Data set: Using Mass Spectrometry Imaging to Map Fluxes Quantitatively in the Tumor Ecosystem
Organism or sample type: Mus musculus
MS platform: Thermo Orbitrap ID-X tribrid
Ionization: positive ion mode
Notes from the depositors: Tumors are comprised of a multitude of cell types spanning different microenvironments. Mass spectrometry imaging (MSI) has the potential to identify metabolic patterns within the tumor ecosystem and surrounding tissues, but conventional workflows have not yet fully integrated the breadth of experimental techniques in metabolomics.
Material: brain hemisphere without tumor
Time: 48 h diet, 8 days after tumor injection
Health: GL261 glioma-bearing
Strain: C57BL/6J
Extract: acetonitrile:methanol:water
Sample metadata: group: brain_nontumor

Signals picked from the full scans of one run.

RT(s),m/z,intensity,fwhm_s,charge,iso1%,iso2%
465,386.047,1.2e5,11,1,10,9
467,102.128,2.7e5,55,-,-,-
467,122.096,1.0e5,15,-,-,-
473,156.077,4.0e5,34,1,5,1
473,92.037,3.6e5,46,1,4,-
473,110.071,1.9e5,21,-,-,-
473,79.042,1.0e5,53,1,4,-
473,81.045,9.2e4,10,1,5,-
473,91.029,8.5e4,59,-,-,-
475,285.130,2.2e5,10,-,-,-
475,284.126,2.0e5,10,-,-,-
475,286.133,1.8e5,12,-,-,-
475,283.123,1.5e5,8,-,-,-
475,282.120,1.4e5,8,-,-,-
475,144.982,1.3e5,27,-,-,-
475,287.136,1.3e5,8,-,-,-
475,261.037,9.8e4,10,1,5,-
479,508.003,1.2e5,12,1,13,8
488,153.077,3.5e5,10,-,-,-
488,152.074,2.2e5,8,-,-,-
488,305.098,2.0e5,10,1,12,11
488,327.080,1.9e5,10,1,15,12
488,314.128,1.7e5,10,-,-,-
488,310.115,1.6e5,10,1,33,-
488,315.131,1.5e5,11,-,-,-
488,336.110,1.4e5,10,-,-,-
488,332.097,1.3e5,10,-,-,-
488,144.982,1.3e5,19,-,-,-
488,337.113,1.3e5,10,-,-,-
488,316.135,1.2e5,11,-,-,-
488,313.125,1.2e5,10,-,-,-
488,338.117,1.0e5,10,-,-,-
488,335.107,1.0e5,10,-,-,-
488,312.121,8.3e4,11,-,-,-
490,184.073,1.0e5,19,-,-,-
494,198.953,1.2e5,8,-,-,-
498,158.961,2.7e5,8,-,-,-
500,92.037,3.1e5,8,-,-,-
500,198.953,1.3e5,28,-,-,-
502,352.935,1.1e6,42,1,2,-
502,193.998,9.6e4,13,-,-,-
505,176.971,2.9e6,30,1,1,1
505,176.969,4.8e5,25,1,5,6
505,352.928,1.1e5,19,-,-,-
507,528.899,1.5e5,40,-,-,-
511,88.112,1.4e5,44,-,-,-
513,444.032,8.5e4,11,1,13,6
515,352.928,8.8e4,7,-,-,-
522,352.929,8.5e4,17,-,-,-
530,198.953,1.4e5,32,-,-,-
532,122.096,9.7e4,57,-,-,-
538,92.037,2.8e5,25,-,-,-
538,468.095,8.2e4,9,1,29,-
540,104.107,8.5e6,6,1,0,-
540,104.106,1.7e6,8,1,1,2
545,104.106,3.4e6,8,-,-,-
545,105.110,1.3e6,15,1,4,-
547,104.107,1.8e7,11,1,0,-
551,105.109,2.8e5,13,-,-,-
557,176.971,1.5e6,13,-,-,-
566,176.971,1.5e6,18,1,1,-
566,122.096,8.4e4,23,-,-,-
584,92.037,2.3e5,8,-,-,-
584,144.982,1.4e5,29,-,-,-
586,176.971,1.4e6,27,-,-,-
588,92.037,2.2e5,12,-,-,-
588,158.961,1.2e5,25,-,-,-
588,189.159,9.2e4,8,-,-,-
595,189.160,3.4e5,12,1,12,-
607,158.961,1.1e5,12,-,-,-
609,198.953,1.6e5,54,-,-,-
609,144.982,1.5e5,29,1,4,-
621,92.037,1.9e5,8,-,-,-
627,176.971,1.3e6,16,-,-,-
627,122.096,9.6e4,35,-,-,-
629,92.037,2.1e5,25,-,-,-
634,146.980,8.4e4,10,1,4,-
636,144.982,1.8e5,27,-,-,-
644,198.953,1.7e5,64,-,-,-
644,158.961,1.1e5,31,-,-,-
652,176.971,1.3e6,19,-,-,-
654,92.037,1.8e5,21,-,-,-
654,158.961,1.1e5,12,-,-,-
660,176.971,1.3e6,8,1,1,-
672,176.971,1.3e6,31,1,1,-
685,144.982,1.8e5,55,-,-,-
687,175.119,2.3e5,14,1,9,1
689,92.037,1.6e5,20,-,-,-
701,122.096,8.9e4,41,-,-,-
709,92.037,1.6e5,25,-,-,-
709,158.961,1.0e5,12,-,-,-
711,176.971,1.2e6,12,-,-,-
711,198.953,1.7e5,41,-,-,-
722,144.982,1.9e5,53,1,4,43
730,158.961,1.2e5,18,-,-,-
732,176.971,1.4e6,20,1,1,-
740,158.961,1.1e5,10,-,-,-
744,176.971,1.3e6,16,-,-,-
762,212.095,5.6e5,65,-,-,-
762,146.980,8.2e4,16,-,-,-
775,122.096,8.4e4,66,1,8,-
777,198.953,2.4e5,63,-,-,-
777,144.982,2.1e5,41,1,4,44
783,128.953,2.1e5,8,-,-,-
787,128.953,7.5e5,8,-,-,-
789,198.953,2.4e5,14,-,-,-
791,168.946,2.4e5,10,-,-,-
795,234.914,9.1e4,10,-,-,-
799,128.954,3.3e6,12,1,1,1
799,234.918,6.7e5,15,1,2,1
799,274.910,5.9e5,15,1,2,1
799,168.946,3.5e5,10,1,1,1
799,340.882,2.9e5,15,1,4,2
799,380.875,1.2e5,15,1,4,-
799,92.037,8.3e4,10,-,-,-
801,220.935,2.6e5,31,1,1,2
801,144.982,2.1e5,12,1,4,40
801,242.917,2.0e5,27,-,-,-
801,264.899,1.4e5,27,1,2,-
801,286.881,8.6e4,25,-,-,-
802,198.953,2.4e5,15,-,-,-
806,144.927,4.1e5,10,1,1,5
806,250.892,9.8e4,10,-,-,-
806,290.884,8.4e4,10,-,-,-
808,144.926,9.8e4,15,1,4,19
812,160.901,6.6e5,12,1,1,13
812,94.929,1.9e5,14,-,-,-
812,144.982,1.8e5,34,-,-,-
814,176.875,1.1e6,8,1,0,23
816,176.971,5.5e5,31,-,-,-
816,176.873,2.2e5,12,1,5,21
816,160.899,9.7e4,10,1,4,90
816,176.969,9.6e4,33,-,-,-
818,94.930,3.5e5,14,-,-,-
818,314.787,9.9e4,14,1,2,36
820,252.883,1.3e5,20,-,-,-
820,290.839,8.6e4,20,-,-,-
832,176.971,1.3e6,12,1,1,1
834,203.085,5.0e6,8,1,18,-
834,198.953,1.1e5,10,-,-,-
842,277.977,9.2e4,126,-,-,-
846,158.961,1.1e5,26,-,-,-
850,176.971,1.3e6,18,-,-,-
858,176.971,1.2e6,8,-,-,-
860,158.961,1.1e5,16,-,-,-
870,176.971,1.4e6,22,-,-,-
870,198.953,1.9e5,55,-,-,-
870,158.961,1.1e5,14,1,1,-
882,158.961,1.0e5,8,-,-,-
887,144.982,1.6e5,35,-,-,-
893,198.953,1.9e5,43,-,-,-
893,158.961,1.0e5,30,-,-,-
899,176.971,1.2e6,20,-,-,-
907,144.982,1.8e5,22,1,4,43
917,144.982,1.9e5,16,-,-,-
917,158.961,1.0e5,8,-,-,-
917,122.096,9.8e4,30,-,-,-
919,146.980,8.8e4,18,1,5,-
925,176.971,1.3e6,12,1,1,-
929,352.935,2.1e5,120,1,3,-
931,176.971,1.3e6,22,-,-,-
931,158.961,1.0e5,25,-,-,-
